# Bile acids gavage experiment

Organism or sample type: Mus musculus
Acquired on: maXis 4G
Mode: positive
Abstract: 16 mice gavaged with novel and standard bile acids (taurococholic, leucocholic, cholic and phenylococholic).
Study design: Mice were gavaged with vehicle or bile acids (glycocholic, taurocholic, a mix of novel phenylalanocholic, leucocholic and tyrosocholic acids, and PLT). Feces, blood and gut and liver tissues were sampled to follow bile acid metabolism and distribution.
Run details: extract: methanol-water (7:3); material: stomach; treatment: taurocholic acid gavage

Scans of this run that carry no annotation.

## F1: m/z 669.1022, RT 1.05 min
strong (>30%): 112.0543
medium (5-30%): 113.0524 136.0674 152.0566 226.0747 228.0860 306.0457 307.0448 327.0648 420.0791 421.0790 518.0620 622.0259
weak (<5%): 167.0900 292.0172 292.1119 309.0302 324.0569

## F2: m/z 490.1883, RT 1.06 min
strong (>30%): 120.0839 132.0826 264.1223 292.1170 310.1284
medium (5-30%): 97.0326 112.0431 127.0433 130.0703 131.0526 161.0699 166.0889 178.0857 198.0903 244.0955 282.1338 293.1196 311.1284

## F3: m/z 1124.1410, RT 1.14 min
strong (>30%): 203.1389
medium (5-30%): 204.1410 922.0115 923.0054
weak (<5%): 132.1015 157.1301 551.2307

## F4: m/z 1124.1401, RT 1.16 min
strong (>30%): 203.1386
medium (5-30%): 132.1064 204.1402 922.0163
weak (<5%): 921.7825 923.0264

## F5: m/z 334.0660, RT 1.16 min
strong (>30%): 112.0548 136.0657 152.0595
medium (5-30%): 87.0959 95.0289 97.0314 99.0494 110.0730 120.0505 135.0375 138.0728 143.1205 153.0423 160.0321 167.0865 176.9941 226.0906 235.8850

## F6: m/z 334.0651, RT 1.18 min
strong (>30%): 112.0547 136.0639 152.0579
medium (5-30%): 95.0286 97.0329 113.0602 114.0576 136.0158 153.0389 191.0091
weak (<5%): 84.0527 84.0859 98.0369 110.0586 113.0008 148.0627 185.0570 229.1252

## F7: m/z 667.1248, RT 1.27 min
strong (>30%): 112.0538 622.0236
medium (5-30%): 97.0272 98.0318 136.0637 152.0602 176.9961 226.0898 291.0961 306.0462 320.0615 348.0698 349.0646 402.0533 420.0806 556.0734 608.9508 623.0018

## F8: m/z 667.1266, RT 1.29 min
strong (>30%): 112.0547 136.0634 622.0225
medium (5-30%): 97.0328 111.0527 152.0607 247.0735 308.1698 309.0323 310.1244 320.0629 348.0646 356.1048 362.9726 420.0747 421.0856 445.0643 623.0377

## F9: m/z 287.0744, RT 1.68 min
strong (>30%): 112.0546 136.0637
medium (5-30%): 95.0299 97.0332 98.0341 100.0214 113.0566 119.0895 130.0855 137.0675 138.1324 141.1012 215.0824
weak (<5%): 135.0804 198.0601 213.1454 250.0519 287.0721

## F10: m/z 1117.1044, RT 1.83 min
strong (>30%): 196.0975
medium (5-30%): 179.0766 197.1039
weak (<5%): 136.0731 137.0811 330.0828 701.3102 922.0153

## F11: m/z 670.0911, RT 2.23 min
strong (>30%): 136.0652 152.0579
medium (5-30%): 97.0346 98.0360 135.0281 137.0670 153.0415 164.9993 213.0135 227.0397 289.0256 307.0330 395.2074 622.0356 623.0240
weak (<5%): 113.0042 239.9916 264.1054

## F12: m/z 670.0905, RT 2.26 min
strong (>30%): 136.0659 152.0583
medium (5-30%): 97.0327 135.0329 137.0624 153.0413 227.0706 403.0405
weak (<5%): 153.0625 173.1292 213.0106 227.0272 307.0450 308.9361 352.1528 386.9694 624.0438 668.2191

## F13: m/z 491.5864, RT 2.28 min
strong (>30%): 136.0638
medium (5-30%): 97.0324 112.0567 137.0693 143.1322 146.0699 152.0634 178.0767 187.0749 232.0863 246.1936 278.1050 313.2050 317.1156 330.0581 348.0717 444.0894 488.2683

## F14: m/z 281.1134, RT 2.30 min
strong (>30%): 103.0591 120.0846
medium (5-30%): 91.0594 113.0278 120.0538 121.0873 130.0682 136.0782 144.0830 145.0659 149.0634 172.0764 175.0913 182.0585 200.0712 223.0392
weak (<5%): 121.0663 135.1009

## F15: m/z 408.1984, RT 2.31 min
strong (>30%): 188.0707
medium (5-30%): 110.0269 110.0635 120.0861 130.0680 132.0844 141.1044 144.0827 146.0641 155.1205 166.0877 183.1139 189.0765 199.1010 212.0923 224.0639 229.1184
weak (<5%): 112.0438

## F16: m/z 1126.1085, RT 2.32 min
strong (>30%): 188.0716 205.1022
medium (5-30%): 189.0781 206.1089 922.0258
weak (<5%): 923.0101

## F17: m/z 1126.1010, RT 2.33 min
strong (>30%): 188.0725 205.0978
medium (5-30%): 189.0767 206.0997 922.0110
weak (<5%): 159.0974

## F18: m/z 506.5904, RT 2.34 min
strong (>30%): 112.0555 136.0647 152.0591
medium (5-30%): 97.0331 135.0361 137.0732 139.8307 153.0444 188.0760 205.0988 211.0233 226.0661 229.1183 304.1235 348.0702 428.0479 429.0372 444.0912

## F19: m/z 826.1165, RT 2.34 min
strong (>30%): 188.0702 205.0958 622.0284
medium (5-30%): 146.0609 189.0757 623.0300

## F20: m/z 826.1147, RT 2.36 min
strong (>30%): 188.0715 622.0273
medium (5-30%): 189.0714 205.0950 623.0262
weak (<5%): 132.0866

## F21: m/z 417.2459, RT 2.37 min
strong (>30%): 86.1013 158.0930 175.1199
medium (5-30%): 115.0923 116.0774 136.0779 156.1139 157.1168 159.0943 173.1259 176.1244 178.0844 197.1297 215.1397 225.1232 225.1727 271.1683 288.1980

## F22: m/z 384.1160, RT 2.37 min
strong (>30%): 162.0776 188.0561 192.0534 252.0708
medium (5-30%): 136.0642 148.0601 206.0661 234.0623 253.0738
weak (<5%): 132.1047 149.0654 163.0804 181.0950 189.0627 193.0551

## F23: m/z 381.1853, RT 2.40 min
strong (>30%): 162.0795 188.0570 192.0531 252.0727
medium (5-30%): 102.0568 132.1051 136.0665 148.0620 173.1279 206.0678 215.1417 234.0624
weak (<5%): 137.0485 174.1130 197.1250 219.1292 243.1359 252.0217

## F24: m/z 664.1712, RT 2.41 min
strong (>30%): 437.1512 566.1942
medium (5-30%): 159.0633 177.0336 209.0051 254.0619 259.1161 261.1316 293.0998 294.0997 375.1936 438.1541 439.1477 464.1216 535.1224 548.1843 567.2056 664.1705

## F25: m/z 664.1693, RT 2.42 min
strong (>30%): 293.0968 437.1506 566.1909
medium (5-30%): 177.0393 231.0424 254.0622 259.1057 261.1273 295.1003 306.0757 438.1480 439.1404 491.1665 503.1591 535.1282 567.1946 568.1957 664.1684

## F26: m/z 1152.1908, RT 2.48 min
strong (>30%): 229.1494 231.1682
medium (5-30%): 230.1523 232.1709
weak (<5%): 922.0016

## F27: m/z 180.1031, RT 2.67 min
strong (>30%): 103.0573 120.0819
medium (5-30%): 77.0456 91.0563 93.0805 102.0547 104.0557 105.0383
weak (<5%): 119.0472 119.0772 121.0774 133.0569 134.0564 178.1339

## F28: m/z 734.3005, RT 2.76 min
strong (>30%): 129.1054 226.1188 244.1247 362.1371 734.3079
medium (5-30%): 88.0417 185.0926 213.0810 226.1534 246.0838 313.1463 319.1355 323.1820 355.1807 373.1628 470.2327 490.2237 585.2498

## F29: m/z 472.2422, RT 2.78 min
strong (>30%): 229.1533 244.1244
medium (5-30%): 105.0669 129.1044 147.0763 155.0867 160.0837 171.1115 183.1501 189.1120 199.1083 209.0752 217.1156 226.0798 227.1079 230.1481 245.1324 278.1155

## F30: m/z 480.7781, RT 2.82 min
strong (>30%): 129.1047 234.1416 240.1328
medium (5-30%): 84.0849 102.0573 120.0832 130.0541 199.1037 216.1195 239.1397 241.0882 244.1260 249.1563 253.1645 297.1805 394.2348 399.2377 400.2314

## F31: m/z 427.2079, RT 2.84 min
strong (>30%): 110.0747 150.0931 198.1114 216.1225
medium (5-30%): 120.0843 126.0932 129.1048 136.0766 151.0964 154.0831 167.0987 180.1060 182.1193 217.1259 244.1024 343.1655 373.1703 391.1827

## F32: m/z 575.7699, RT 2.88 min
strong (>30%): 187.1086
medium (5-30%): 110.0758 120.0804 129.1065 130.0524 136.0772 178.0891 188.1142 197.1402 213.1239 244.1245 249.1081 284.1241 296.1271 296.1942 405.2019 433.1925 494.2511

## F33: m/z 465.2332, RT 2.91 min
strong (>30%): 110.0748 120.0817 156.0792
medium (5-30%): 83.0646 129.1028 136.0796 141.1045 157.0907 169.0999 171.1114 199.1078 217.1360 221.1150 225.0978 234.1337 255.1446 318.1584 423.2418

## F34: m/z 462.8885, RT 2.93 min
strong (>30%): 110.0754 120.0826 156.0778 169.0997 255.1457 423.2260
medium (5-30%): 141.1055 201.1243 217.0778 247.1263 258.1022 275.1221 284.1263 288.1420 296.1307 362.1576 405.1931 433.1920

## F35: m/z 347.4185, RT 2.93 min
strong (>30%): 110.0756 120.0833 156.0782
medium (5-30%): 93.0485 141.1041 169.0992 179.0901 187.1077 201.1176 235.1165 247.1267 255.1436 258.0978 284.1216 288.1393 294.1609 296.1323 326.1798

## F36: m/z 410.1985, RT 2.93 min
strong (>30%): 110.0759 120.0852 156.0788 258.0975 275.1227
medium (5-30%): 102.0590 121.0861 129.1035 136.0791 141.1029 169.0966 202.1114 212.1208 235.1173 247.1277 252.1309 255.1456 284.1174

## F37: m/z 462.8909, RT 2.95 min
strong (>30%): 110.0731 120.0829 141.1052 156.0799
medium (5-30%): 129.1007 169.0964 173.0864 185.0965 186.1263 235.1262 236.1052 255.1478 268.1669 275.1290 284.1250 296.1343 423.2305 433.1930

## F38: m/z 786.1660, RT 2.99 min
strong (>30%): 136.0651 348.0694 439.0978
medium (5-30%): 101.0749 137.0634 156.0675 174.0789 225.1226 250.0858 329.1795 341.1191 349.0711 382.7028 396.0862 428.0369 437.0782 440.0992 535.1155

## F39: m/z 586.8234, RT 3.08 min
strong (>30%): 244.1647
medium (5-30%): 147.1156 187.1136 189.0862 201.1278 207.1207 226.1583 245.1657 247.1143 282.1768 329.1699 344.1824 357.2138 373.2090 432.2403 566.3298 584.3444 586.8211

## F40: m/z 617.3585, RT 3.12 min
strong (>30%): 617.3600
medium (5-30%): 86.1023 110.0737 112.0942 129.1052 136.0779 211.1559 225.1230 227.1028 243.1355 253.1661 358.2053 399.2328 470.3135 516.3091
weak (<5%): 182.0830 215.1416 539.9961

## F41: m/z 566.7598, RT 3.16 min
strong (>30%): 136.0755 199.1101 211.1067 227.1051 228.1344 367.1709 390.1639
medium (5-30%): 86.1014 110.0730 183.1118 187.1067 200.1435 201.1237 207.1299 217.1263 228.1048 270.1184 487.2267

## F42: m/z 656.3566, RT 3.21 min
strong (>30%): 183.1525 211.1445 258.1094 399.2589
medium (5-30%): 129.1068 136.0771 189.1231 201.0873 212.1538 213.0893 215.1401 229.1204 240.1015 241.0778 355.1714 400.2629 450.2271 469.2515

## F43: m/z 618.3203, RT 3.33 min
strong (>30%): 120.0818 129.1041 183.1530 211.1447 217.1355 240.1324 244.0900 245.1273 261.1170 262.1202 359.1689 360.1619 488.2152 505.2368 540.0068 618.3182
medium (5-30%): 102.0635 147.0772

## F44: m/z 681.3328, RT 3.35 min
strong (>30%): 86.1016 129.1043 211.1462 279.0951 344.1818
medium (5-30%): 84.0883 104.0539 136.0756 183.1528 216.1354 226.1175 240.1334 251.0994 345.1829 442.2290 542.2892 585.2516 681.3369

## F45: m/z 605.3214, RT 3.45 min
strong (>30%): 244.1303
medium (5-30%): 116.0730 120.0797 129.1049 136.0782 147.0790 156.0800 173.1323 185.1661 187.1449 213.1043 215.1377 226.1241 227.0999 229.1030 240.1054 245.1316 391.1978

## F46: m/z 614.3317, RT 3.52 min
strong (>30%): 247.1115
medium (5-30%): 129.1012 136.0744 148.0671 199.1798 201.1212 205.1183 227.1027 227.1759 241.0827 243.1359 248.1115 249.1099 273.1116 285.1281 356.2146 454.2591 612.3116

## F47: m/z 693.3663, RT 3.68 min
strong (>30%): 247.1100
medium (5-30%): 116.0709 130.0910 136.0793 159.0790 182.0804 185.1257 203.1055 207.1157 227.1456 248.1153 249.1123 272.1621 344.1729 356.1967 385.2404 585.3455 686.3608

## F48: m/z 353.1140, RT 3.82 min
strong (>30%): 120.0822 142.0341
medium (5-30%): 97.0116 105.0744 114.0396 116.0394 124.0239 125.0108 143.0362 160.0432 161.0467 166.0878 172.0751 186.0877 206.0632 247.1448
weak (<5%): 115.0446 147.1129

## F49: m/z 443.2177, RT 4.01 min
strong (>30%): 233.0777
medium (5-30%): 145.0295 177.0556 234.0825
weak (<5%): 86.1015

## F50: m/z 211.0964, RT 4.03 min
strong (>30%): 105.0375
medium (5-30%): 77.0450 106.0391 149.0634
weak (<5%): 150.0659

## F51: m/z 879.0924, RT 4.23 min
strong (>30%): 441.1997
medium (5-30%): 177.0558 265.1536 266.1607 442.2036 463.1879 538.2728
weak (<5%): 282.1787 498.2872 560.2595

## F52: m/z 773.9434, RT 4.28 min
strong (>30%): 480.2799 481.2796
medium (5-30%): 462.2732 463.1750 463.2546 482.2767 498.2911 516.3007 517.2981
weak (<5%): 120.0833 126.0260 207.0711 259.1464 352.0925 464.1874 483.2774

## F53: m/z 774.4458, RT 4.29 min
strong (>30%): 480.2743
medium (5-30%): 462.2620 463.2653 481.2816 482.2821 498.2860 516.2910 517.3024
weak (<5%): 483.2875 499.2842

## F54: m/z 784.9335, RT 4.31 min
strong (>30%): 480.2756 481.2804 538.2800
medium (5-30%): 462.2658 463.2639 482.2794 498.2837 499.2945 516.2930 533.3176 539.2755 540.2744
weak (<5%): 500.2989 517.2944 520.2596

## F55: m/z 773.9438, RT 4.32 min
strong (>30%): 480.2760 481.2797
medium (5-30%): 462.2657 463.2673 482.2736 498.2901 499.2899 516.2976
weak (<5%): 126.0265 337.2521 355.2580 500.2862

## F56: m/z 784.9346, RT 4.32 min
strong (>30%): 480.2763
medium (5-30%): 126.0242 462.2625 463.2650 481.2815 498.2844 499.2902 516.2999 533.3253 538.2812 539.2916
weak (<5%): 355.2681 482.2868 520.2776 540.2875

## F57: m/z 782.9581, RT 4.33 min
strong (>30%): 480.2773 481.2800 538.2814
medium (5-30%): 462.2662 463.2675 482.2738 498.2913 499.2890 516.2936 517.3013 533.3189 539.2818
weak (<5%): 126.0247 483.2754

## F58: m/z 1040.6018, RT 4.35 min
strong (>30%): 480.2770 516.2994 538.2808 1031.5958 1032.5986
medium (5-30%): 481.2838 482.2739 498.2872 499.2950 514.2793 517.3073 518.3011 533.3228 534.3275 536.2721 539.2828 1033.5948 1034.5834

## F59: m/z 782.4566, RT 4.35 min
strong (>30%): 480.2768
medium (5-30%): 462.2643 481.2798 482.2766 496.2753 498.2885 499.2902 514.2822 516.2995 517.3080 533.3257 538.2800 539.2812
weak (<5%): 126.0258 463.2735 497.2873

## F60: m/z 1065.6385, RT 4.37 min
strong (>30%): 480.2783 538.2784 1031.5894
medium (5-30%): 462.2693 481.2885 496.2759 498.2882 514.2836 515.2798 516.3002 517.2985 533.3132 536.2624 539.2805 1029.5950 1032.5751 1032.6230 1033.5879

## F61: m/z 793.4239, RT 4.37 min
strong (>30%): 462.2625 480.2765 481.2844 498.2803 538.2858
medium (5-30%): 102.0558 373.2765 462.2169 482.2787 497.2696 514.2935 516.3019 520.2661 536.2525 537.2606 539.2876 540.2714 541.2699

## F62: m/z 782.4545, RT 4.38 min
strong (>30%): 480.2765 498.2889 538.2803
medium (5-30%): 460.2589 462.2695 481.2828 482.2841 496.2740 499.2914 514.2802 515.2812 516.2949 517.3052 533.3198 536.2621 539.2833
weak (<5%): 502.2648 518.3098

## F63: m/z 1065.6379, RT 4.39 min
strong (>30%): 480.2763 481.2840 498.2853 536.2586 538.2796
medium (5-30%): 226.1170 462.2578 497.2674 499.2979 514.2819 516.3058 517.2987 533.3267 537.2649 539.2816 540.2820 1031.5911 1032.6024

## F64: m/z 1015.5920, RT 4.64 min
strong (>30%): 462.2674 463.2654 480.2764 498.2907 516.2958
medium (5-30%): 208.0581 337.2562 464.2702 465.2838 481.2780 482.2853 499.2846 500.2855 517.2911 518.3025 538.2791
weak (<5%): 241.1717 500.2017

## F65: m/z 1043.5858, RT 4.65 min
strong (>30%): 516.2977 533.3191 1031.5940 1032.6058
medium (5-30%): 462.2620 480.2843 481.2902 498.2837 499.2845 517.2925 518.2958 534.3241 538.2772 539.2728 1015.5885 1033.6062 1034.5927
weak (<5%): 464.2855

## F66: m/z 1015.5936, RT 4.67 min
strong (>30%): 462.2652 463.2681 480.2783 498.2865 499.2949 516.2919
medium (5-30%): 337.2539 464.2758 481.2802 482.2913 500.2877 517.3000 538.2879
weak (<5%): 380.1861 465.2740 518.2974 553.3190 1015.6028

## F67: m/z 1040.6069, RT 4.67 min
strong (>30%): 516.2947 1031.5906 1032.5916
medium (5-30%): 462.2680 463.2710 480.2756 498.2883 499.2938 516.2430 517.3005 518.2929 533.3242 534.3301 538.2792 539.2826 1031.5066 1033.5898 1037.5905

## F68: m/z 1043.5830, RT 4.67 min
strong (>30%): 516.2975 533.3254 1031.5940 1032.6012
medium (5-30%): 462.2664 463.2711 480.2740 498.2827 499.2855 517.2997 534.3158 538.2777 539.2819 1015.6105 1031.4828 1033.6060 1034.6067
weak (<5%): 500.2902

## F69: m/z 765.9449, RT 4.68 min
strong (>30%): 462.2669 463.2673 464.2856 480.2781 498.2874 499.2971 516.2961
medium (5-30%): 213.1606 245.1406 319.2462 481.2390 481.2839 490.2586 500.3022 517.2966 554.2576 555.3005 710.3685

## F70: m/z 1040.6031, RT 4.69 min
strong (>30%): 498.2884 516.2911 533.3228 538.2802 1031.5948 1032.5984
medium (5-30%): 462.2633 463.2625 480.2805 499.2938 517.3068 518.2969 519.3026 534.3237 539.2818 1015.5771 1033.5975 1034.5808

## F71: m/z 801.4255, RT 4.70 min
strong (>30%): 462.2633 463.2649 480.2745 498.2878 516.2953 538.2784
medium (5-30%): 337.2556 464.2712 481.2787 482.2685 499.2861 500.2911 517.3066 518.2847 533.3269 539.2798 551.1949 560.2639

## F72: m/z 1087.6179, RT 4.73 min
strong (>30%): 462.2700 498.2829 516.2972 538.2767 539.2817 1053.5684 1054.5674
medium (5-30%): 337.2550 463.2620 480.2676 499.2828 517.2913 533.3226 551.1980 560.2578 1032.5894 1033.5256 1051.5286

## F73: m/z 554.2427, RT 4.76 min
strong (>30%): 148.0068 554.2454
medium (5-30%): 395.2574 396.2642 413.2592 484.2470 502.2586 518.2109 520.2680 536.2253 537.2345 538.2749 539.2797
weak (<5%): 377.2400 414.2671 485.2405 500.2079 503.2657

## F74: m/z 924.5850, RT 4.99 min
strong (>30%): 922.0115
medium (5-30%): 462.2626 463.2652 480.2789 481.2773 498.2881 499.2905 516.2992 923.0197
weak (<5%): 337.2549 464.2881
